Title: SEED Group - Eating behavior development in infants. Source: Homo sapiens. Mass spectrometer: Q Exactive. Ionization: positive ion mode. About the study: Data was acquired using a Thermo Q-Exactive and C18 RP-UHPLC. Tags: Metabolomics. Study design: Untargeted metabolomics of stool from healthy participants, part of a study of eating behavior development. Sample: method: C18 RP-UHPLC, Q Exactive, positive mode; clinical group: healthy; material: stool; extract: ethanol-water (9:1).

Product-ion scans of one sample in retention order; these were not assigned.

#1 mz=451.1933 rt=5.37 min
171.1379 , 484
351.1276 , 276
387.1508 , 1727
405.1617 , 10000
406.1650 , 920
410.1667 , 352
423.1728 , 1383
428.1791 , 1239
446.1910 , 525

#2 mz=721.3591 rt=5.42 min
89.0581 , 451
133.0858 , 250
232.9794 , 571
250.9893 , 817
351.1279 , 455
369.1402 , 690
387.1509 , 6885
388.1541 , 452
405.1616 , 10000
406.1651 , 890
423.1721 , 1024
429.1759 , 367
447.1873 , 239
583.3502 , 1074
601.3593 , 1063
681.3242 , 225
699.3268 , 300

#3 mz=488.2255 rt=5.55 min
231.1743 , 290
291.1952 , 206
365.1435 , 494
383.1561 , 475
401.1667 , 4292
402.1696 , 408
419.1773 , 10000
420.1805 , 892
424.1826 , 504
437.1876 , 1118
442.1932 , 1270

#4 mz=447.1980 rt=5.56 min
249.1851 , 231
365.1432 , 789
383.1559 , 993
392.1623 , 764
392.6629 , 369
401.1669 , 7817
401.6689 , 528
402.1707 , 669
419.1774 , 10000
420.1809 , 988
424.1832 , 250
437.1880 , 1153
442.1930 , 471

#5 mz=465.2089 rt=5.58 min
71.0495 , 386
81.0699 , 214
89.0598 , 317
227.2005 , 710
241.1788 , 241
365.1430 , 464
383.1562 , 737
401.1670 , 4543
402.1697 , 488
419.1775 , 10000
420.1806 , 1063
424.1826 , 731
437.1904 , 1102
442.1967 , 1530
443.1991 , 249
460.2062 , 545

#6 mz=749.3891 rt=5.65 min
87.0443 , 269
89.0597 , 559
133.0855 , 299
171.1379 , 486
232.9798 , 535
250.9895 , 976
365.1429 , 462
383.1542 , 450
401.1667 , 3750
402.1704 , 420
419.1774 , 10000
420.1806 , 778
437.1877 , 1259
443.1934 , 215
461.2027 , 341
611.3808 , 808
629.3903 , 1273
630.3920 , 228
727.3625 , 303

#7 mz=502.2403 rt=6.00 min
379.1590 , 738
397.1711 , 1263
415.1825 , 10000
416.1855 , 898
433.1929 , 7290
434.1961 , 634
438.1981 , 524
451.2035 , 509
456.2088 , 503

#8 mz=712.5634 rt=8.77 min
57.0703 , 390
59.0496 , 403
73.0286 , 320
87.0439 , 229
89.0597 , 1643
103.0752 , 261
133.0857 , 1000
177.1121 , 246
311.2937 , 3191
312.2969 , 441
325.3096 , 10000
326.3127 , 1243

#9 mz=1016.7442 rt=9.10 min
89.0596 , 235
95.0855 , 209
199.1691 , 1731
227.2006 , 10000
228.2039 , 554
255.2316 , 1534

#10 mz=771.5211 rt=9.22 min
59.0495 , 792
227.2014 , 819
363.1627 , 640
545.3321 , 3945
605.7819 , 618
771.5226 , 10000

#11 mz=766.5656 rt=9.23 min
59.0496 , 214
89.0597 , 200
171.1378 , 1559
199.1689 , 1581
227.2005 , 10000
228.2034 , 577
255.2314 , 720
283.2619 , 939
285.2058 , 2037

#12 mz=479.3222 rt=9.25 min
63.9068 , 112
69.0487 , 123
71.0857 , 122
91.9293 , 159
98.9841 , 4387
100.9882 , 168
124.9375 , 2944
193.0567 , 148
201.9439 , 140
311.1341 , 1283
418.1626 , 163
479.3231 , 10000

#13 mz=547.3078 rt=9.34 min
89.0727 , 236
124.9374 , 1576
311.1345 , 424
479.3231 , 10000
480.3250 , 1118
530.0616 , 313

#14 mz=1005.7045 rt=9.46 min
101.1295 , 565
227.2006 , 2725
228.2037 , 3049
229.2057 , 779
255.2324 , 3813
256.2346 , 2832
257.2391 , 791
258.2402 , 565
416.7389 , 507
730.8931 , 525
1005.7068 , 10000

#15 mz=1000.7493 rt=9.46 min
57.0703 , 379
71.0857 , 277
89.0597 , 366
95.0854 , 319
199.1691 , 1414
227.2006 , 10000
228.2039 , 555
255.2316 , 9321
256.2349 , 577
283.2624 , 1095
